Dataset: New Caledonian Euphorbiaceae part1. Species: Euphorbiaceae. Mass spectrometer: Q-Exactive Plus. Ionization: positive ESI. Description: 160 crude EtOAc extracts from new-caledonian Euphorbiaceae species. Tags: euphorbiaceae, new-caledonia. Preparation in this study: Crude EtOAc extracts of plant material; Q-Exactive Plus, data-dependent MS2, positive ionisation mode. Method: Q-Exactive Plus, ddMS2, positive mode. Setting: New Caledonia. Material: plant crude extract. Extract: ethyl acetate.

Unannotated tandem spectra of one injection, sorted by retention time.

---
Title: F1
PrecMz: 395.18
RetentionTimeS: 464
Mz: [98.097, 116.972, 116.984, 145.016, 158.995, 173.011, 174.990, 177.005, 182.154, 185.010, 189.005, 199.026, 203.021, 311.117]
intensity: [100, 14, 7, 8, 12, 21, 23, 13, 16, 8, 26, 7, 9, 52]

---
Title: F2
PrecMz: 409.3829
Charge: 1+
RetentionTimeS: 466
Mz: [69.070, 81.070, 95.086, 107.086, 109.101, 121.101, 123.117, 135.117, 137.132, 147.117, 149.132, 161.132, 163.148, 191.179]
intensity: [32, 64, 100, 43, 82, 56, 50, 49, 34, 30, 52, 33, 32, 30]

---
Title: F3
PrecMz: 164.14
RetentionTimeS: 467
Mz: [72.938, 89.940, 90.948, 99.948, 107.086, 113.964, 114.964, 115.943, 122.071, 131.974, 133.953, 135.104, 154.990, 164.143]
intensity: [21, 1, 7, 2, 2, 80, 1, 2, 1, 19, 1, 1, 1, 100]

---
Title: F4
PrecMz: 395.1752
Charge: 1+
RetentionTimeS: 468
Mz: [57.071, 81.070, 95.086, 98.097, 109.101, 158.995, 159.117, 173.011, 174.990, 177.006, 182.154, 189.006, 311.117, 312.120]
intensity: [4, 5, 4, 100, 4, 4, 4, 7, 8, 5, 17, 9, 51, 5]

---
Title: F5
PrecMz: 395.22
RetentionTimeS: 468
Mz: [81.070, 95.086, 98.097, 99.100, 116.972, 158.995, 159.117, 173.011, 174.990, 177.006, 182.154, 189.006, 311.117, 312.120]
intensity: [4, 5, 100, 4, 4, 4, 4, 6, 8, 4, 16, 7, 52, 5]

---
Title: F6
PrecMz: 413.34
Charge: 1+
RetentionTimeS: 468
Mz: [69.070, 81.070, 93.070, 95.086, 105.070, 107.086, 109.101, 119.086, 121.101, 133.101, 135.117, 147.117, 159.117, 161.132]
intensity: [46, 95, 68, 100, 48, 82, 84, 54, 93, 53, 60, 48, 50, 57]

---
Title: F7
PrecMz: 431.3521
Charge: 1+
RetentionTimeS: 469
Mz: [69.071, 81.070, 93.070, 95.086, 107.086, 109.101, 121.101, 133.101, 135.117, 147.117, 149.132, 167.071, 173.133, 311.295]
intensity: [46, 80, 60, 100, 84, 71, 67, 52, 42, 39, 53, 40, 43, 60]

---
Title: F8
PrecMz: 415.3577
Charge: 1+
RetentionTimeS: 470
Mz: [69.071, 81.070, 93.070, 95.086, 105.070, 107.086, 109.102, 119.086, 121.101, 133.101, 135.117, 147.117, 149.132, 161.133]
intensity: [52, 85, 66, 100, 38, 70, 72, 49, 78, 43, 60, 45, 39, 37]

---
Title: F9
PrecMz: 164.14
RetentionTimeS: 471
Mz: [55.935, 72.938, 89.940, 90.948, 99.948, 107.086, 113.964, 114.967, 115.943, 131.974, 133.953, 135.104, 154.990, 164.143]
intensity: [1, 21, 1, 7, 2, 2, 79, 1, 2, 19, 2, 2, 2, 100]

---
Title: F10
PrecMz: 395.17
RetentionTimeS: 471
Mz: [81.070, 95.086, 98.097, 99.100, 107.086, 109.101, 119.085, 121.101, 159.117, 182.154, 189.006, 311.117, 312.120, 395.173]
intensity: [4, 4, 100, 3, 3, 3, 2, 3, 3, 16, 3, 53, 5, 3]

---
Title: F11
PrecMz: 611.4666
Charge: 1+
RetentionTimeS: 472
Mz: [67.055, 81.070, 93.070, 95.086, 105.070, 107.086, 109.101, 119.086, 121.101, 133.101, 135.117, 145.101, 147.117, 283.263]
intensity: [39, 54, 42, 54, 24, 35, 29, 28, 33, 30, 26, 26, 31, 100]

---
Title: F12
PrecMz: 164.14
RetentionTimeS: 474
Mz: [72.938, 89.940, 90.948, 99.948, 107.086, 113.964, 114.967, 115.943, 122.072, 131.974, 133.954, 135.105, 154.990, 164.143]
intensity: [19, 1, 7, 2, 1, 75, 1, 2, 1, 16, 1, 1, 1, 100]

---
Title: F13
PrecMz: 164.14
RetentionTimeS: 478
Mz: [72.938, 89.940, 90.948, 99.948, 107.086, 113.964, 114.966, 115.943, 122.072, 131.974, 133.954, 135.104, 154.990, 164.143]
intensity: [14, 1, 5, 1, 1, 52, 1, 1, 1, 11, 1, 1, 1, 100]

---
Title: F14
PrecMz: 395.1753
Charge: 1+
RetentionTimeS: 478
Mz: [57.071, 69.070, 81.070, 95.086, 98.097, 99.100, 107.086, 109.101, 145.101, 147.117, 159.117, 182.154, 311.117, 312.119]
intensity: [4, 3, 4, 4, 100, 3, 3, 3, 3, 3, 4, 17, 56, 4]

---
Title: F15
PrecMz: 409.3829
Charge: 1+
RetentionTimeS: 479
Mz: [57.071, 69.070, 81.070, 93.070, 95.086, 107.086, 109.101, 121.101, 123.117, 135.117, 137.132, 149.132, 163.148, 191.180]
intensity: [29, 37, 56, 29, 100, 52, 92, 53, 48, 43, 29, 46, 36, 26]

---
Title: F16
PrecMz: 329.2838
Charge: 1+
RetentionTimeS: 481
Mz: [69.070, 81.070, 95.086, 107.086, 109.065, 109.101, 119.086, 121.101, 123.117, 133.101, 135.117, 147.117, 149.132, 163.148]
intensity: [44, 72, 100, 57, 37, 94, 47, 60, 46, 39, 41, 37, 42, 38]

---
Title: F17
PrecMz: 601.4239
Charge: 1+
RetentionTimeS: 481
Mz: [81.070, 93.070, 95.086, 105.070, 107.086, 109.101, 119.086, 121.101, 133.101, 135.117, 145.101, 147.117, 157.101, 159.117]
intensity: [58, 63, 54, 60, 65, 46, 100, 69, 76, 40, 77, 37, 51, 47]

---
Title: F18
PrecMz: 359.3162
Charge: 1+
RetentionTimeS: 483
Mz: [55.055, 57.034, 57.071, 67.055, 69.071, 71.086, 81.070, 83.086, 85.102, 95.086, 97.102, 109.102, 111.117, 123.117]
intensity: [11, 10, 100, 22, 23, 90, 45, 21, 51, 62, 17, 32, 7, 10]

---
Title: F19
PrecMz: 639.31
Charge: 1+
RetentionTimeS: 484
Mz: [460.217, 473.232, 474.237, 475.241, 486.238, 504.247, 516.247, 532.235, 550.290, 559.271, 560.274, 561.277, 588.269, 589.271]
intensity: [6, 7, 21, 7, 12, 8, 6, 8, 7, 9, 100, 42, 20, 10]

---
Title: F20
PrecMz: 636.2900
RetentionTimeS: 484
Mz: [422.246, 459.215, 472.225, 473.233, 485.233, 499.212, 503.244, 513.228, 515.244, 531.242, 549.287, 559.270, 587.265, 619.291]
intensity: [3, 7, 2, 19, 9, 4, 8, 4, 5, 6, 8, 100, 21, 5]

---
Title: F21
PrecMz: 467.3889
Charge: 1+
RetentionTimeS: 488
Mz: [69.071, 81.070, 93.070, 95.086, 107.086, 109.101, 119.086, 121.101, 123.117, 133.101, 135.117, 137.132, 147.117, 149.133]
intensity: [19, 77, 18, 100, 28, 47, 14, 25, 32, 23, 25, 78, 16, 15]

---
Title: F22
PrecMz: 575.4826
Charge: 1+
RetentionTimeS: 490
Mz: [81.070, 93.070, 95.086, 107.086, 109.101, 119.086, 121.101, 123.117, 133.101, 135.117, 147.117, 149.132, 159.117, 161.132]
intensity: [92, 61, 100, 78, 70, 45, 73, 36, 38, 44, 40, 38, 52, 37]

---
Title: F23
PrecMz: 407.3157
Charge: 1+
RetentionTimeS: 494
Mz: [93.070, 105.070, 107.086, 109.101, 119.086, 121.065, 133.101, 135.117, 137.060, 151.112, 161.096, 179.107, 180.110, 197.117]
intensity: [19, 5, 37, 4, 5, 11, 50, 18, 4, 4, 48, 100, 5, 4]

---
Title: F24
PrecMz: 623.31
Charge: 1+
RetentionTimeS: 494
Mz: [460.222, 461.229, 462.236, 463.240, 474.238, 488.254, 534.255, 535.257, 561.288, 562.289, 563.292, 594.276, 595.278, 623.313]
intensity: [5, 13, 17, 4, 5, 4, 13, 4, 7, 100, 34, 10, 3, 16]

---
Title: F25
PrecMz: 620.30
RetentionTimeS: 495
Mz: [433.239, 459.217, 460.225, 461.233, 473.234, 487.252, 492.252, 505.219, 519.232, 533.252, 547.270, 561.286, 575.265, 593.274]
intensity: [2, 7, 8, 13, 5, 4, 2, 2, 2, 11, 2, 100, 3, 9]

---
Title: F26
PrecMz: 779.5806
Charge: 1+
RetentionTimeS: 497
Mz: [81.070, 93.070, 95.086, 107.086, 119.086, 121.101, 151.075, 278.185, 466.337, 686.527, 718.544, 719.558, 720.562, 779.581]
intensity: [5, 3, 4, 4, 4, 3, 4, 3, 3, 4, 9, 100, 26, 12]

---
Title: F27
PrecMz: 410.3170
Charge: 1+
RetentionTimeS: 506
Mz: [69.070, 81.070, 93.070, 95.086, 107.086, 109.101, 121.101, 123.117, 135.117, 150.067, 151.075, 189.091, 191.106, 203.107]
intensity: [13, 44, 11, 27, 18, 19, 19, 11, 11, 13, 100, 24, 29, 21]

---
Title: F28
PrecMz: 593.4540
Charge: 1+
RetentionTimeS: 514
Mz: [81.070, 93.070, 95.086, 105.070, 107.086, 109.101, 119.086, 121.101, 133.101, 135.117, 149.132, 159.117, 311.293, 533.435]
intensity: [82, 58, 76, 37, 62, 62, 39, 58, 45, 32, 33, 33, 71, 100]

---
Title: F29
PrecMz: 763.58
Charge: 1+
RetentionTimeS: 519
Mz: [69.071, 81.071, 93.070, 95.086, 107.086, 109.102, 121.102, 133.101, 151.075, 670.524, 685.549, 702.552, 703.563, 704.568]
intensity: [3, 6, 3, 5, 3, 3, 4, 3, 3, 3, 3, 23, 100, 23]

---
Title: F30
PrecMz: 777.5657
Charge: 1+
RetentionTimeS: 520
Mz: [151.074, 347.220, 371.256, 479.352, 547.411, 549.391, 617.455, 631.469, 685.517, 686.519, 699.528, 717.543, 718.545, 777.569]
intensity: [15, 13, 10, 11, 12, 18, 28, 9, 50, 10, 20, 100, 27, 52]

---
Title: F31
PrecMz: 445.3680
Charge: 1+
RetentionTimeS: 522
Mz: [57.071, 69.070, 71.086, 81.070, 83.086, 93.070, 95.086, 97.102, 107.086, 109.101, 111.117, 139.075, 165.055, 165.091]
intensity: [56, 76, 40, 45, 59, 23, 44, 49, 27, 29, 27, 100, 23, 31]

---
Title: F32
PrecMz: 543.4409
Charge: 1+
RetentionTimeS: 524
Mz: [81.070, 95.086, 107.086, 109.101, 121.065, 121.101, 149.132, 159.117, 175.148, 253.195, 271.205, 279.210, 297.221, 333.242]
intensity: [46, 66, 26, 37, 43, 34, 28, 34, 29, 33, 40, 36, 100, 64]

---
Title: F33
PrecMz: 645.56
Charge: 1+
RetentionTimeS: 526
Mz: [69.070, 81.070, 93.070, 95.086, 105.070, 107.086, 109.101, 119.086, 121.101, 133.101, 135.117, 147.117, 149.132, 161.132]
intensity: [35, 100, 50, 93, 30, 66, 78, 42, 63, 35, 49, 41, 36, 34]

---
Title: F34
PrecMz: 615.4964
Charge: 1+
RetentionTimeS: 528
Mz: [64.097, 67.055, 69.071, 81.070, 83.086, 89.060, 93.070, 95.086, 107.086, 109.102, 119.086, 121.101, 133.086, 135.117]
intensity: [40, 38, 31, 66, 26, 100, 32, 62, 39, 39, 37, 36, 28, 27]

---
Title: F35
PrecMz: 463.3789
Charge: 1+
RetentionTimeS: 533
Mz: [57.071, 69.070, 71.086, 81.070, 83.086, 97.101, 137.060, 139.075, 151.075, 165.054, 177.091, 179.071, 403.357, 445.368]
intensity: [41, 46, 29, 22, 33, 24, 31, 42, 19, 20, 100, 24, 19, 29]

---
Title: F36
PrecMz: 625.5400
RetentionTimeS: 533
Mz: [69.070, 81.070, 93.070, 95.086, 105.070, 107.086, 109.101, 119.086, 121.101, 133.101, 135.117, 145.101, 159.117, 161.132]
intensity: [43, 100, 58, 99, 49, 72, 86, 71, 83, 49, 53, 43, 48, 46]

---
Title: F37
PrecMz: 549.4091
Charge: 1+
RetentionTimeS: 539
Mz: [81.070, 93.070, 95.086, 105.070, 107.086, 109.101, 119.086, 121.101, 131.085, 133.101, 145.101, 157.101, 159.117, 173.132]
intensity: [46, 69, 46, 60, 77, 42, 100, 84, 58, 54, 78, 42, 37, 38]

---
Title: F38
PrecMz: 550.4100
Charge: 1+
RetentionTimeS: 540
Mz: [81.070, 93.070, 95.086, 105.070, 107.086, 109.101, 119.086, 121.101, 131.086, 133.101, 145.101, 157.101, 159.117, 173.132]
intensity: [46, 74, 50, 60, 71, 38, 100, 74, 62, 50, 80, 46, 41, 40]

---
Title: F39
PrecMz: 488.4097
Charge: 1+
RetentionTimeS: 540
Mz: [57.071, 60.045, 69.071, 71.086, 81.070, 85.102, 95.086, 149.096, 165.091, 166.094, 177.091, 179.107, 191.107, 205.123]
intensity: [13, 4, 4, 13, 5, 7, 4, 7, 100, 7, 14, 4, 6, 5]

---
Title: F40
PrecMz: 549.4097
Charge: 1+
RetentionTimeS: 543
Mz: [81.070, 93.070, 95.086, 105.070, 107.086, 109.101, 119.086, 121.101, 131.086, 133.101, 145.101, 157.101, 159.117, 173.133]
intensity: [46, 69, 45, 60, 77, 49, 92, 100, 42, 62, 69, 39, 33, 36]

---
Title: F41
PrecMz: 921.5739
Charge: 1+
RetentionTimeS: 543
Mz: [311.293, 519.239, 533.220, 537.250, 549.250, 555.263, 565.245, 566.248, 582.245, 583.255, 593.240, 594.243, 625.266, 643.278]
intensity: [10, 19, 9, 33, 26, 10, 100, 18, 10, 27, 57, 11, 41, 16]

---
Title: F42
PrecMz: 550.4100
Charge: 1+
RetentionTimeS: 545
Mz: [81.070, 93.070, 95.086, 105.070, 107.086, 109.101, 119.086, 121.101, 131.085, 133.101, 145.101, 157.101, 159.117, 173.132]
intensity: [42, 51, 29, 53, 48, 33, 67, 100, 34, 44, 54, 33, 24, 23]

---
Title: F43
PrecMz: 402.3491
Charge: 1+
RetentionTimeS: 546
Mz: [57.071, 69.070, 71.086, 83.086, 136.052, 137.060, 138.068, 149.060, 150.067, 163.075, 177.091, 178.094, 191.107, 402.350]
intensity: [7, 10, 6, 7, 37, 100, 48, 5, 18, 19, 93, 5, 11, 10]

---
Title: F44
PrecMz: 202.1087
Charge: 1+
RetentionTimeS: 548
Mz: [68.050, 79.030, 93.045, 95.061, 119.061, 120.056, 121.064, 134.071, 145.101, 159.117, 161.082, 162.087, 179.092, 202.109]
intensity: [3, 5, 6, 3, 3, 15, 5, 3, 4, 3, 100, 4, 4, 10]

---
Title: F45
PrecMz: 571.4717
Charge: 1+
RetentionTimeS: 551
Mz: [81.070, 95.086, 121.065, 121.101, 159.117, 163.148, 173.096, 173.132, 175.148, 253.195, 271.205, 279.211, 297.221, 333.242]
intensity: [27, 49, 40, 27, 20, 20, 21, 19, 24, 32, 34, 26, 100, 52]

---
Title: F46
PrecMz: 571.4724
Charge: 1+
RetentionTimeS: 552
Mz: [81.070, 93.070, 95.086, 107.086, 109.101, 121.065, 149.133, 175.148, 253.195, 271.206, 279.211, 297.221, 298.224, 333.243]
intensity: [45, 30, 60, 34, 29, 52, 28, 29, 35, 41, 34, 100, 44, 53]

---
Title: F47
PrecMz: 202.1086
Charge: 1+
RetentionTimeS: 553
Mz: [68.050, 79.029, 93.045, 114.956, 119.060, 120.056, 121.064, 134.071, 145.101, 159.117, 161.082, 162.088, 179.092, 202.109]
intensity: [3, 5, 5, 2, 3, 16, 5, 4, 5, 3, 100, 4, 6, 12]

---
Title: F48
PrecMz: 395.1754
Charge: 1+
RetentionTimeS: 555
Mz: [57.071, 69.071, 81.070, 85.065, 96.081, 98.097, 99.100, 107.086, 109.102, 121.101, 182.154, 294.091, 311.117, 312.119]
intensity: [4, 1, 3, 2, 2, 100, 3, 1, 1, 2, 15, 3, 49, 4]

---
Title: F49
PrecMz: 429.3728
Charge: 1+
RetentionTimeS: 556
Mz: [57.071, 69.070, 71.086, 81.070, 85.102, 95.086, 149.096, 163.112, 165.091, 175.112, 177.091, 191.107, 205.122, 219.138]
intensity: [20, 5, 16, 6, 9, 6, 13, 17, 100, 7, 15, 13, 14, 6]

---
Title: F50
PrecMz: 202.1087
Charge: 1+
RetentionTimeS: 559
Mz: [68.050, 79.030, 93.045, 119.060, 120.056, 121.064, 134.071, 145.101, 159.117, 161.082, 162.087, 175.098, 179.093, 202.109]
intensity: [2, 4, 5, 3, 15, 4, 3, 2, 3, 100, 4, 2, 6, 13]

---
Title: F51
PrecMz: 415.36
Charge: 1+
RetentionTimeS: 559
Mz: [57.071, 69.070, 71.086, 85.102, 135.080, 149.096, 150.067, 151.075, 152.081, 163.075, 165.091, 177.091, 191.106, 205.122]
intensity: [8, 3, 6, 3, 3, 5, 12, 100, 4, 4, 3, 24, 23, 8]

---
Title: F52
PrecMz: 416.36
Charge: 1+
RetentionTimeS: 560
Mz: [57.071, 71.086, 135.080, 150.068, 151.075, 152.079, 163.075, 165.091, 177.091, 178.094, 191.107, 192.110, 205.122, 416.364]
intensity: [5, 3, 2, 18, 100, 10, 2, 3, 16, 3, 24, 3, 7, 5]

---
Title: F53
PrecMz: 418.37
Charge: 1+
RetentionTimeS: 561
Mz: [57.071, 69.070, 150.068, 151.075, 152.079, 153.082, 164.083, 177.091, 178.094, 191.107, 192.110, 193.113, 206.126, 418.372]
intensity: [3, 2, 25, 100, 54, 7, 3, 4, 5, 19, 16, 3, 2, 4]

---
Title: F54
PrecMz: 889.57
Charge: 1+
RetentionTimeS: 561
Mz: [486.239, 503.244, 504.248, 515.244, 516.247, 531.239, 532.242, 533.245, 549.248, 550.253, 559.234, 560.237, 561.240, 592.264]
intensity: [23, 23, 36, 21, 33, 57, 100, 32, 19, 26, 26, 55, 18, 30]

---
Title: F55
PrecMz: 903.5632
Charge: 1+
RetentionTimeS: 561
Mz: [465.229, 466.235, 493.263, 494.264, 503.245, 504.249, 521.254, 537.250, 538.257, 539.262, 547.234, 565.245, 566.248, 607.257]
intensity: [16, 10, 18, 10, 72, 16, 35, 82, 100, 17, 30, 70, 19, 19]

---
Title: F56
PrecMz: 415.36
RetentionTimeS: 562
Mz: [57.071, 69.071, 71.086, 83.086, 95.086, 135.080, 149.096, 150.068, 151.075, 152.082, 165.091, 177.091, 191.107, 205.122]
intensity: [5, 3, 4, 3, 3, 3, 3, 11, 100, 4, 3, 24, 24, 8]

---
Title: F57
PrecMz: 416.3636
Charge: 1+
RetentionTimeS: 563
Mz: [57.071, 64.000, 69.071, 71.086, 135.081, 150.068, 151.075, 152.081, 164.083, 177.091, 178.095, 191.107, 205.123, 416.365]
intensity: [3, 4, 2, 3, 2, 21, 100, 9, 3, 13, 2, 26, 5, 6]

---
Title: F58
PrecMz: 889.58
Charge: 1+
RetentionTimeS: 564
Mz: [485.233, 486.239, 503.244, 504.248, 515.244, 516.247, 531.239, 532.242, 533.246, 549.248, 550.253, 559.234, 560.237, 592.263]
intensity: [17, 23, 21, 32, 22, 34, 54, 100, 27, 18, 27, 26, 51, 30]

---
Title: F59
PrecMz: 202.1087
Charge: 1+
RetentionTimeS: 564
Mz: [68.050, 79.030, 93.045, 95.061, 119.061, 120.056, 121.064, 134.071, 145.101, 159.117, 161.082, 162.087, 179.093, 202.109]
intensity: [3, 6, 6, 2, 3, 16, 3, 2, 2, 3, 100, 6, 6, 12]

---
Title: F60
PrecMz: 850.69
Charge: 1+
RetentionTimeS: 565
Mz: [67.055, 69.070, 81.070, 93.070, 95.086, 105.070, 107.086, 109.102, 119.086, 121.101, 133.101, 135.117, 147.117, 159.117]
intensity: [25, 27, 100, 57, 68, 60, 54, 50, 44, 49, 31, 28, 32, 27]
